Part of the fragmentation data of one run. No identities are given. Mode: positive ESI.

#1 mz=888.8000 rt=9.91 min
88.1139	40
575.4994	3
577.5180	29
603.5308	2
615.4946	1
871.7355	5
885.9589	1
888.7948	100

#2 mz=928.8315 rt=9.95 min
100.1139	1
102.1290	32
928.8301	100

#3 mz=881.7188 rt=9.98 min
102.1290	22
102.1422	5
103.1307	4
177.1659	13
189.0865	7
191.1845	7
197.0793	33
198.0861	14
211.0997	7
215.1764	6
217.0854	6
599.5079	12
600.4891	6
600.5133	12
601.5306	31
799.6725	65
799.7302	7
864.6599	41
864.7046	39
875.7040	100

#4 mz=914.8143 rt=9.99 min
88.1134	13
100.1140	1
339.2896	1
601.5172	1
603.5327	30
605.5469	1
613.4774	1
615.4972	3
617.5012	1
797.6472	1
897.7508	7
914.8070	100

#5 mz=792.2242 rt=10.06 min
130.1619	6
493.4196	44
495.4423	66
519.4413	100
521.4497	16
521.4724	17
547.4669	52
549.4935	73
575.5016	70
575.5197	12
577.5191	53

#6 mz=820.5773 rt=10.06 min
265.2522	4
519.4402	3
521.4526	100
523.4697	40
547.4686	74
549.4843	71
575.4996	63
577.5155	30
603.5309	64
803.7081	11
818.1179	3

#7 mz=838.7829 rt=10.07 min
88.1134	25
496.4420	2
522.4527	1
539.4991	1
564.5091	1
578.5144	1
579.5356	1
761.4698	1
836.1129	1
838.7787	100

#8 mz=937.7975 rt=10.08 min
59.0656	3
575.4908	1
852.7049	50
920.6364	3
937.7971	100

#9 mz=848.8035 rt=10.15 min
263.2370	3
547.4711	19
548.4752	53
549.4824	98
550.4898	85
551.4932	87
552.5064	6
553.5092	6
573.4864	19
574.4902	63
575.4956	100
576.5058	55
577.5098	69
578.5182	3
601.5173	10
602.5222	37
603.5259	55
604.5373	4
605.5405	6
813.7234	6
831.7334	32
846.0490	3

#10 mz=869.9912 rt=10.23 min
88.1137	100
89.1175	36
572.5819	13
574.4680	6
589.5211	6
601.4967	6

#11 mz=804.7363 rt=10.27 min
505.4695	16
507.4758	100
509.4990	14
519.4425	17
533.4673	9
533.4905	23
545.4356	12
545.4598	18
545.4858	3
547.4506	4
547.4739	20
559.4981	16
561.5183	41
561.5369	17
587.5388	64
587.5659	10
589.5411	7
787.7059	25
787.7269	22

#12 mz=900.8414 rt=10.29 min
339.2892	2
577.5143	2
578.5211	4
579.5237	4
599.5018	4
600.5061	5
601.5168	100
602.5223	4
603.5320	58
605.5381	3
627.5284	3
865.7608	3
883.7699	20

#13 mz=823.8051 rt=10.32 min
521.4546	7
522.4579	12
523.4708	45
524.4738	75
549.4858	55
550.4889	100
551.5009	9
552.5046	18
577.5167	27
578.5201	60
605.5441	4
606.5511	11
806.7286	3

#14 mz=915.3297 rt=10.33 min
59.0645	4
602.5182	1
609.8392	1
609.8748	3
610.8704	31
611.8761	38
612.8823	24
613.8920	10
615.5373	1
898.7668	2
915.3292	100

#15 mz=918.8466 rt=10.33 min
88.1138	33
612.8829	2
613.8887	24
614.8931	9
918.8431	100

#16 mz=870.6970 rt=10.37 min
263.2593	3
571.4707	12
573.4648	1
573.4916	8
575.5200	6
597.4849	5
599.4986	4
853.7070	9
870.7039	100

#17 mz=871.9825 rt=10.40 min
572.4783	4
572.5729	15
573.4809	27
573.4993	9
574.4951	100
575.4886	7
575.5132	22
576.5140	27
597.4839	18
598.4780	41
600.4865	14
600.5117	5
601.5168	8
601.5391	27
603.5402	9
854.7250	75

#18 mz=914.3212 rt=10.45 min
591.5266	4
592.5347	7
593.5363	2
599.5062	2
601.5157	26
603.5262	7
608.8674	3
609.8666	25
610.8651	37
611.8745	25
612.8573	3
612.8871	8
613.5327	1
613.8969	2
615.5298	33
617.5507	30
626.5178	2
627.5317	4
895.8860	2
897.7805	7
905.7520	6
914.3267	100

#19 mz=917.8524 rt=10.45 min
59.0635	4
602.5241	3
603.5239	2
611.8816	4
612.8805	57
613.8897	100
614.8935	12
615.8971	4
617.5440	2
618.5573	6
619.5562	2
620.5544	2
900.7767	2

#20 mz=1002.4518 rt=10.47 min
102.0916	19
102.1291	88
143.1133	11
143.1243	8
144.0943	21
196.1183	9
560.0130	30
577.5024	15
605.5373	23
653.5275	24
679.5456	17
703.5610	25
824.7601	100
985.7874	20

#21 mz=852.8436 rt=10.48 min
549.4868	3
550.4903	8
551.4999	25
552.5053	55
553.5083	56
577.5175	32
578.5208	91
579.5231	100
581.5397	2
606.5533	4
607.5557	6
835.7629	3

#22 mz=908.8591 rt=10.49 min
60.0838	1
100.1127	1
102.1287	54
561.5219	11
563.5508	1
603.5320	5
604.5463	1
611.5405	5
624.5038	1
625.5125	2
626.5190	4
649.5140	2
891.7750	6
902.7959	1
905.9332	1
908.8529	100

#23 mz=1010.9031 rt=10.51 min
60.0832	2
102.1292	26
152.1256	1
551.5120	8
603.5612	7
1010.9100	100

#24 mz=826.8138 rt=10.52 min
523.4705	7
524.4742	20
525.4780	19
551.5009	30
552.5054	85
553.5081	100
579.5349	4
580.5387	12
581.5400	16

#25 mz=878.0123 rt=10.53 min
239.2365	2
265.2518	6
266.2556	3
339.2890	2
575.5008	6
576.5035	12
577.5131	91
578.5170	100
579.5330	8
580.5279	4
603.5288	65
604.5327	93
605.5510	5
606.5459	8
860.7729	16
875.0001	3

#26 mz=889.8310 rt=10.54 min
575.5043	15
576.4966	12
576.5183	7
587.5226	6
588.4843	8
589.5118	54
590.5186	100
591.5347	34
592.5090	13
592.5364	66
601.5176	31
602.5165	48
603.5229	16
604.5339	26
615.5269	14
616.5345	30
617.5502	5
629.5463	4
854.7324	10
871.8510	4
872.7549	8
872.7868	11

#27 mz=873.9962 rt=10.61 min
261.2179	3
264.2392	3
313.2709	4
573.4847	25
574.4897	40
575.5017	72
576.5028	100
577.5148	10
577.5370	4
578.5214	19
590.5181	4
591.5309	33
599.4980	24
600.4995	65
601.5160	18
602.5258	30
603.5315	21
838.7377	6
856.7406	39

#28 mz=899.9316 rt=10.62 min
578.5191	13
599.4979	46
600.5046	90
601.5168	63
602.5193	100
603.5317	22
604.5371	18
864.7477	8
882.7576	60
882.8227	4

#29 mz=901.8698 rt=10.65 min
265.2505	2
578.5210	3
599.5019	5
600.5039	10
601.5165	59
602.5190	100
603.5292	40
604.5363	56
605.5453	9
606.5460	4
628.5378	4
866.7551	3
884.7742	21
885.7880	3

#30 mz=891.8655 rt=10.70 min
265.2520	2
575.5002	3
576.5032	5
577.5165	12
578.5203	22
589.5164	15
590.5205	28
591.5319	61
592.5350	100
593.5464	8
594.5518	17
603.5323	34
604.5355	64
605.5464	7
606.5506	14
617.5479	13
618.5513	28
620.5640	2
874.7892	6

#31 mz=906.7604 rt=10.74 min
265.2501	2
577.5145	5
578.5193	13
579.5228	12
603.5306	21
604.5352	63
605.5412	89
606.5499	100
607.5530	99
631.5609	4
632.5661	12
633.5692	14
889.8080	8

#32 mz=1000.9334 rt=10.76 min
88.1139	17
102.1271	1
114.0658	2
114.0947	1
603.5141	1
603.5439	1
605.5347	2
605.5610	3
631.5643	1
983.7207	1
1000.9208	100

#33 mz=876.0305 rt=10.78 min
263.2356	2
314.2821	2
574.4979	4
575.5062	48
576.5062	100
577.5168	42
578.5208	82
587.5366	2
590.5354	3
593.5525	4
600.6224	3
601.5161	46
602.5195	82
603.5312	13
604.5380	15
858.7661	23

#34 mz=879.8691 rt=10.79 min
265.2527	3
550.4896	3
552.5062	2
577.5166	70
578.5198	97
579.5316	62
580.5346	88
605.5474	65
606.5512	100
608.5660	4
634.5827	3
862.7907	5
877.0058	3

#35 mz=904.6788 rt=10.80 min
265.2525	5
339.2896	2
341.3050	2
575.5024	6
577.5178	13
603.5314	80
605.5465	100
607.5604	20
631.5640	17
633.5810	2
887.8030	10
901.9413	3

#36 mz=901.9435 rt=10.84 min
600.5076	5
601.5166	43
602.5190	100
603.5319	25
604.5330	52
884.7753	19

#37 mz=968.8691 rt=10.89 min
88.1137	2
601.5158	4
619.5611	4
621.5806	3
625.5186	4
647.5969	10
655.5583	2
669.5821	5
671.5978	6
673.6125	4
681.5870	2
866.8276	2
867.8032	6
883.7639	6
886.7844	9
910.7966	6
933.8176	3
950.8560	2
951.8249	6
951.8605	3
965.7629	2
968.8604	100

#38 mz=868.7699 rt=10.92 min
567.5282	3
579.5318	35
580.5359	100
581.5395	99

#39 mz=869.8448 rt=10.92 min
568.5262	2
579.5320	12
580.5367	51
581.5388	100
582.5412	77
796.7792	2

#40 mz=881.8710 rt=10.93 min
551.5015	4
552.5060	9
579.5330	71
580.5363	100
607.5646	42
608.5684	74

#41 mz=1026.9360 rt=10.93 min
88.1122	8
100.1214	2
580.5490	3
591.5413	3
593.5499	4
605.5488	2
868.7618	4
966.7601	5
1009.8852	2
1026.9451	100

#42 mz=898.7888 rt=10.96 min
261.2212	2
263.2412	1
317.2491	2
577.5152	1
577.5415	1
589.5475	2
597.4926	1
599.5013	24
601.5208	26
603.5362	7
625.5187	3
627.5533	1
641.5372	1
863.7601	1
881.7443	6
881.7688	8
898.7790	100

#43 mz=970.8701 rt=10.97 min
88.1145	2
245.2277	1
263.2398	1
599.5052	6
601.5150	7
603.5437	1
613.5048	2
617.5283	1
629.5308	1
643.5623	1
645.5850	1
671.5953	13
671.6418	1
673.6125	20
675.6402	1
685.6042	1
699.6002	1
885.7489	1
885.7758	2
953.8420	9
967.7812	1
970.8731	100

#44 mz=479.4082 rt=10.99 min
88.1129	100
89.1159	30

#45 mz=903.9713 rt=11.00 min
601.5204	7
602.5215	12
603.5344	34
604.5372	100
605.5491	6
606.5495	12
886.7985	4

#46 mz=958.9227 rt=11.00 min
575.5004	5
577.5175	3
601.5169	13
603.5327	44
605.5475	3
629.5482	5
631.5640	49
633.5838	3
657.5764	7
659.5952	100
661.6108	16
685.6106	5
687.6255	3
941.8501	10

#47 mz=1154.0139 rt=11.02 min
573.4942	3
575.4999	4
576.5110	4
577.5175	3
597.4824	3
598.4847	4
599.5068	8
600.5074	5
601.5165	5
602.5169	4
853.7302	9
854.7305	23
855.7371	8
856.7455	20
879.7443	4
880.7439	21
882.7590	8
986.7568	4
1058.7723	3
1088.8131	5
1118.8676	4
1154.0043	100

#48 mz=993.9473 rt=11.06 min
102.1289	8
103.1321	3
116.1443	2
908.7767	3
908.7894	3
911.7970	100
976.8708	5
993.9473	59

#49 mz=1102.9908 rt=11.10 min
313.2779	1
521.4533	1
523.4720	7
547.4683	9
549.4862	15
551.5027	7
573.4838	15
575.5035	12
577.5178	14
601.5147	12
801.7125	1
803.7072	2
805.7333	1
811.7024	2
829.7252	24
839.7333	1
857.6909	1
857.7527	8
937.7972	2
1085.8065	1
1085.9369	2
1102.9852	100

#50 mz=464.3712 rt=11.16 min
74.0987	100
88.1124	7
207.0287	22
343.0148	14
429.1049	16
431.0873	30
447.1130	48

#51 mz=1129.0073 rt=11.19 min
261.2227	2
313.2729	2
547.4661	3
549.4959	4
551.4971	6
573.4841	8
573.5092	2
575.5012	9
577.5170	13
599.5052	10
601.5160	4
601.5362	2
603.5288	5
605.5515	1
829.7128	5
829.7486	3
837.7335	3
855.7376	41
857.7556	3
883.7827	4
1111.9476	3
1129.0031	100

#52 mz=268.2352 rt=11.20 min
73.0328	72
84.0819	15
125.1059	18
126.0896	21
142.1223	6
143.1570	100
152.1070	70
167.1237	6
167.1557	24
181.0544	6
184.0732	19
195.1257	92
205.1106	41
209.1255	14
209.1588	44
223.1093	39
223.1177	14
226.1594	50
251.1137	65
251.1876	34
268.2358	54

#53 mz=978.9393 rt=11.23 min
88.1133	15
634.5877	1
978.9342	100

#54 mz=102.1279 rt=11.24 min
57.0744	1
58.0690	7
60.0478	26
60.0848	36
72.0815	2
74.0990	4
102.1294	100

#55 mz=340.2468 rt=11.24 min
57.0737	9
73.0329	20
102.1239	8
102.1332	5
113.1342	14
203.1278	7
211.0951	58
213.1243	11
340.2418	100

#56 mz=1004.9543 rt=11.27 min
88.0769	1
88.1130	14
881.8629	1
944.8777	1
992.8589	1
992.8929	2
1001.6978	1
1004.9476	100

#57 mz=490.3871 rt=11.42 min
88.1189	2
100.1129	53
455.3036	4
490.3846	100

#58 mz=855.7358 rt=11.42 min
551.5125	2
781.7542	21
782.7665	30
853.1179	4
855.7366	100

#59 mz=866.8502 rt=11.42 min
523.4612	3
537.5193	5
565.5493	16
579.5317	100
584.5690	2
593.5823	36
607.5590	2
621.6161	6
849.8174	6

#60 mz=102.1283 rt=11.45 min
57.0757	1
58.0687	7
60.0478	23
60.0850	40
72.0838	1
74.0998	5
102.1301	100

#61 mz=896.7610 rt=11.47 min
597.4786	3
597.5064	3
599.5015	20
601.5159	13
625.5139	1
823.8378	8
879.7338	8
879.7529	4
896.7565	100

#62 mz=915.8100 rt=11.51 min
59.0665	6
88.1132	3
615.5554	3
616.5258	11
898.7421	5
915.8186	100

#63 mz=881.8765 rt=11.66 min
577.5193	1
579.5352	1
580.5350	1
599.4990	1
608.5690	1
625.5117	1
752.7270	1
808.7888	10
879.0588	1
881.8745	100

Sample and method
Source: Homo sapiens
Method: QTOF positive mode
Treatment: one hour after acute exercise
Material: subcutaneous adipose tissue
Project: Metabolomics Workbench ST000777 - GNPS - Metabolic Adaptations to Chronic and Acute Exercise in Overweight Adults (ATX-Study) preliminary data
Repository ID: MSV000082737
